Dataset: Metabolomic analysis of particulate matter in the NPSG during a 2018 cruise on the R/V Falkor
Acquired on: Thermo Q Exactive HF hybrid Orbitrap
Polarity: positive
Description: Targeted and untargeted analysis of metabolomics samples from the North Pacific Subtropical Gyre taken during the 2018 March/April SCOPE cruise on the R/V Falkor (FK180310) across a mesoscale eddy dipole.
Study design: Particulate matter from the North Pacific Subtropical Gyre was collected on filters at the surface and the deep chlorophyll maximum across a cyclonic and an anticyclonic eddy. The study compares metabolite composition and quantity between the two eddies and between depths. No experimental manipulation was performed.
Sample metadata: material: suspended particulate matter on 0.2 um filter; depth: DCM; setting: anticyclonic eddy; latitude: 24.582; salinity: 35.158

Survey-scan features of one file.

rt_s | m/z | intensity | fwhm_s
693 | 214.975 | 4.0e4 | 14
693 | 241.004 | 3.7e4 | 11
694 | 294.155 | 4.2e4 | 12
694 | 128.107 | 3.8e4 | 24
694 | 247.961 | 3.7e4 | 15
694 | 130.933 | 3.7e4 | 13
695 | 253.180 | 5.6e4 | 112
695 | 391.284 | 4.6e4 | 31
695 | 344.207 | 4.3e4 | 14
695 | 273.170 | 4.2e4 | 12
695 | 190.050 | 4.1e4 | 9
695 | 84.057 | 3.9e4 | 7
695 | 188.092 | 3.4e4 | 6
695 | 71.050 | 3.4e4 | 6
696 | 173.031 | 9.7e4 | 15
696 | 223.057 | 5.9e4 | 15
696 | 185.026 | 5.3e4 | 55
696 | 140.082 | 5.2e4 | 46
696 | 60.058 | 4.9e4 | 4
696 | 216.123 | 4.0e4 | 10
696 | 230.175 | 3.8e4 | 8
697 | 157.029 | 1.7e5 | 202
697 | 315.180 | 5.2e4 | 53
697 | 325.202 | 4.5e4 | 24
697 | 103.087 | 3.7e4 | 8
698 | 376.197 | 4.8e4 | 5
698 | 259.118 | 4.5e4 | 11
698 | 173.117 | 4.2e4 | 16
698 | 422.239 | 4.0e4 | 9
698 | 119.069 | 3.9e4 | 10
698 | 159.117 | 3.6e4 | 11
698 | 187.144 | 7.1e4 | 45
698 | 165.114 | 6.6e4 | 207
698 | 232.118 | 4.0e4 | 22
698 | 260.186 | 3.7e4 | 6
699 | 182.024 | 1.4e5 | 182
699 | 137.060 | 5.6e4 | 65
699 | 354.940 | 4.9e4 | 36
699 | 295.191 | 4.5e4 | 13
699 | 158.165 | 4.4e4 | 47
699 | 117.103 | 4.4e4 | 23
700 | 410.239 | 5.8e4 | 13
700 | 229.107 | 5.4e4 | 29
700 | 318.155 | 4.4e4 | 7
700 | 184.105 | 4.2e4 | 13
700 | 278.212 | 4.1e4 | 17
702 | 378.249 | 5.6e4 | 64
703 | 165.064 | 1.2e5 | 78
705 | 406.244 | 6.4e4 | 103
705 | 313.165 | 4.9e4 | 64
705 | 116.119 | 4.4e4 | 41
705 | 227.306 | 3.4e4 | 9
706 | 207.073 | 8.1e4 | 116
706 | 226.108 | 4.7e4 | 31
706 | 126.092 | 4.5e4 | 9
706 | 268.155 | 4.2e4 | 21
706 | 167.118 | 3.7e4 | 12
706 | 142.086 | 3.7e4 | 5
707 | 168.044 | 1.2e5 | 199
707 | 89.072 | 9.2e4 | 204
707 | 184.057 | 5.1e4 | 16
707 | 115.095 | 3.7e4 | 5
708 | 275.149 | 5.1e4 | 35
708 | 220.118 | 5.2e4 | 10
709 | 154.005 | 5.8e4 | 8
709 | 356.280 | 4.6e4 | 6
709 | 247.167 | 3.6e4 | 8
710 | 376.197 | 4.6e4 | 12
710 | 450.270 | 4.4e4 | 5
710 | 122.105 | 4.1e4 | 6
711 | 192.138 | 6.2e4 | 154
711 | 337.205 | 4.9e4 | 66
711 | 390.212 | 4.9e4 | 105
711 | 172.116 | 4.7e4 | 34
711 | 143.082 | 3.8e4 | 7
712 | 408.223 | 8.0e4 | 195
712 | 173.993 | 6.8e4 | 166
712 | 149.060 | 5.9e4 | 112
713 | 83.086 | 4.6e4 | 14
714 | 195.974 | 9.3e4 | 118
714 | 102.022 | 8.9e4 | 198
714 | 222.149 | 5.2e4 | 49
714 | 190.050 | 4.8e4 | 15
714 | 287.149 | 4.4e4 | 26
715 | 436.254 | 6.2e4 | 107
715 | 138.055 | 5.6e4 | 82
715 | 160.097 | 5.3e4 | 35
715 | 274.201 | 4.4e4 | 28
715 | 140.015 | 3.9e4 | 9
716 | 127.112 | 4.3e4 | 21
716 | 216.123 | 4.2e4 | 30
716 | 438.270 | 4.2e4 | 6
716 | 119.069 | 4.0e4 | 9
716 | 130.933 | 3.8e4 | 9
716 | 346.186 | 3.7e4 | 7
717 | 157.086 | 1.4e5 | 528
717 | 308.170 | 1.3e5 | 200
717 | 228.160 | 5.7e4 | 59
717 | 152.082 | 5.4e4 | 45
717 | 315.180 | 5.4e4 | 42
